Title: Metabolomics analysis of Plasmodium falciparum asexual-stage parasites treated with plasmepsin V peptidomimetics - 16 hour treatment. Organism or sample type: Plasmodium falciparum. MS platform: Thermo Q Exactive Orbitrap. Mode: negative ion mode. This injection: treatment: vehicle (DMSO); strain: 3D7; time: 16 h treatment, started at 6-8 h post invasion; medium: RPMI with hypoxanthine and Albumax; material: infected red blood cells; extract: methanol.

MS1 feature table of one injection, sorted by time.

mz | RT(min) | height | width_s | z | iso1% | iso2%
432.737 | 16.43 | 6.2e4 | 42 | - | - | -
524.714 | 16.43 | 5.3e4 | 29 | - | - | -
850.526 | 16.43 | 5.0e4 | 30 | - | - | -
474.725 | 16.45 | 1.6e5 | 47 | - | - | -
750.572 | 16.45 | 8.2e4 | 35 | - | - | -
576.684 | 16.45 | 6.6e4 | 23 | - | - | -
774.606 | 16.45 | 6.0e4 | 29 | - | - | -
160.972 | 16.45 | 5.9e4 | 8 | - | - | -
567.059 | 16.45 | 4.8e4 | 24 | - | - | -
614.642 | 16.46 | 5.3e4 | 34 | - | - | -
712.610 | 16.48 | 9.4e4 | 43 | - | - | -
476.725 | 16.48 | 8.4e4 | 45 | - | - | -
115.004 | 16.49 | 1.7e5 | 17 | - | - | -
736.645 | 16.49 | 7.4e4 | 37 | - | - | -
149.046 | 16.49 | 6.1e4 | 25 | - | - | -
772.622 | 16.49 | 5.8e4 | 23 | - | - | -
624.672 | 16.49 | 4.7e4 | 20 | - | - | -
203.067 | 16.51 | 1.1e5 | 14 | - | - | -
514.682 | 16.51 | 8.6e4 | 39 | - | - | -
638.686 | 16.51 | 8.2e4 | 41 | - | - | -
810.578 | 16.56 | 4.9e4 | 28 | - | - | -
282.021 | 16.59 | 8.0e4 | 16 | 2 | 27 | -
357.000 | 16.59 | 5.3e4 | 21 | - | - | -
116.945 | 16.63 | 6.4e4 | 5 | - | - | -
603.004 | 16.64 | 1.2e5 | 15 | 1 | 22 | -
261.029 | 16.67 | 1.9e5 | 17 | - | - | -
742.070 | 16.89 | 1.3e5 | 16 | - | - | -
296.979 | 16.91 | 6.2e4 | 12 | - | - | -
392.776 | 16.96 | 6.0e4 | 61 | - | - | -
161.046 | 16.97 | 7.6e4 | 21 | - | - | -
420.800 | 16.97 | 5.4e4 | 49 | - | - | -
279.013 | 16.99 | 9.4e4 | 14 | - | - | -
425.081 | 17.01 | 9.2e4 | 14 | 1 | 24 | -
354.925 | 17.01 | 4.9e4 | 14 | - | - | -
359.120 | 17.02 | 6.6e4 | 10 | 1 | 22 | -
316.969 | 17.02 | 6.1e4 | 15 | - | - | -
312.831 | 17.04 | 5.0e4 | 37 | - | - | -
352.946 | 17.04 | 4.8e4 | 14 | - | - | -
358.799 | 17.12 | 8.4e4 | 44 | - | - | -
90.971 | 17.17 | 1.7e5 | 55 | - | - | -
135.030 | 17.17 | 6.8e4 | 28 | - | - | -
394.775 | 17.17 | 6.5e4 | 39 | - | - | -
356.820 | 17.17 | 6.0e4 | 30 | - | - | -
276.854 | 17.19 | 1.1e5 | 40 | - | - | -
254.863 | 17.24 | 2.4e5 | 70 | - | - | -
320.845 | 17.24 | 7.9e4 | 50 | - | - | -
288.084 | 17.24 | 5.0e4 | 26 | - | - | -
354.819 | 17.26 | 6.3e4 | 43 | - | - | -
328.796 | 17.26 | 5.1e4 | 20 | - | - | -
175.036 | 17.29 | 1.4e5 | 15 | - | - | -
413.978 | 17.32 | 7.9e4 | 12 | - | - | -
132.030 | 17.32 | 7.6e4 | 19 | - | - | -
90.971 | 17.34 | 2.2e5 | 8 | - | - | -
376.023 | 17.34 | 1.7e5 | 13 | 1 | 17 | 11
304.079 | 17.36 | 5.8e4 | 14 | - | - | -
490.307 | 17.36 | 4.9e4 | 67 | - | - | -
247.057 | 17.37 | 7.1e4 | 13 | - | - | -
725.012 | 17.39 | 1.4e5 | 15 | 1 | 36 | 36
689.055 | 17.39 | 8.2e4 | 15 | 1 | 33 | -
713.476 | 17.39 | 7.9e4 | 25 | - | - | -
747.079 | 17.41 | 1.7e5 | 14 | 1 | 29 | -
515.330 | 17.42 | 2.1e5 | 94 | - | - | -
633.128 | 17.42 | 1.4e5 | 14 | - | - | -
822.988 | 17.42 | 8.6e4 | 18 | - | - | -
90.971 | 17.44 | 2.2e5 | 5 | - | - | -
785.035 | 17.44 | 1.2e5 | 15 | 1 | 30 | -
668.076 | 17.44 | 5.0e4 | 12 | 2 | 51 | -
147.030 | 17.44 | 5.0e4 | 55 | - | - | -
709.126 | 17.45 | 1.4e5 | 13 | 1 | 24 | 14
709.035 | 17.45 | 8.4e4 | 15 | 1 | 33 | 29
807.015 | 17.45 | 5.1e4 | 19 | - | - | -
617.356 | 17.47 | 6.4e4 | 14 | - | - | -
671.082 | 17.49 | 1.3e5 | 15 | 1 | 32 | -
749.081 | 17.49 | 4.7e4 | 14 | - | - | -
166.023 | 17.50 | 1.0e5 | 278 | - | - | -
769.061 | 17.50 | 5.2e4 | 14 | - | - | -
90.971 | 17.52 | 2.4e5 | 5 | - | - | -
236.024 | 17.54 | 1.2e5 | 16 | - | - | -
317.147 | 17.59 | 1.2e5 | 17 | - | - | -
222.942 | 17.60 | 8.5e4 | 18 | - | - | -
203.104 | 17.62 | 1.3e5 | 14 | 1 | 13 | -
256.864 | 17.65 | 1.5e5 | 65 | - | - | -
292.841 | 17.65 | 6.2e4 | 35 | - | - | -
290.839 | 17.71 | 1.1e5 | 68 | - | - | -
174.918 | 17.74 | 1.7e5 | 53 | - | - | -
200.942 | 17.74 | 7.8e4 | 77 | - | - | -
236.874 | 17.75 | 6.2e4 | 43 | - | - | -
312.820 | 17.75 | 5.6e4 | 35 | - | - | -
320.834 | 17.75 | 4.7e4 | 41 | - | - | -
274.866 | 17.77 | 1.2e5 | 44 | - | - | -
505.989 | 17.81 | 1.3e5 | 90 | - | - | -
270.849 | 17.81 | 8.1e4 | 42 | - | - | -
247.058 | 17.82 | 9.9e4 | 14 | - | - | -
260.125 | 17.82 | 8.1e4 | 15 | - | - | -
308.841 | 17.84 | 5.6e4 | 40 | - | - | -
96.960 | 17.86 | 7.2e4 | 17 | - | - | -
208.894 | 17.87 | 2.4e5 | 50 | - | - | -
144.976 | 17.91 | 9.2e4 | 303 | - | - | -
588.076 | 17.94 | 7.4e4 | 15 | 1 | 23 | -
240.891 | 17.96 | 6.4e4 | 44 | - | - | -
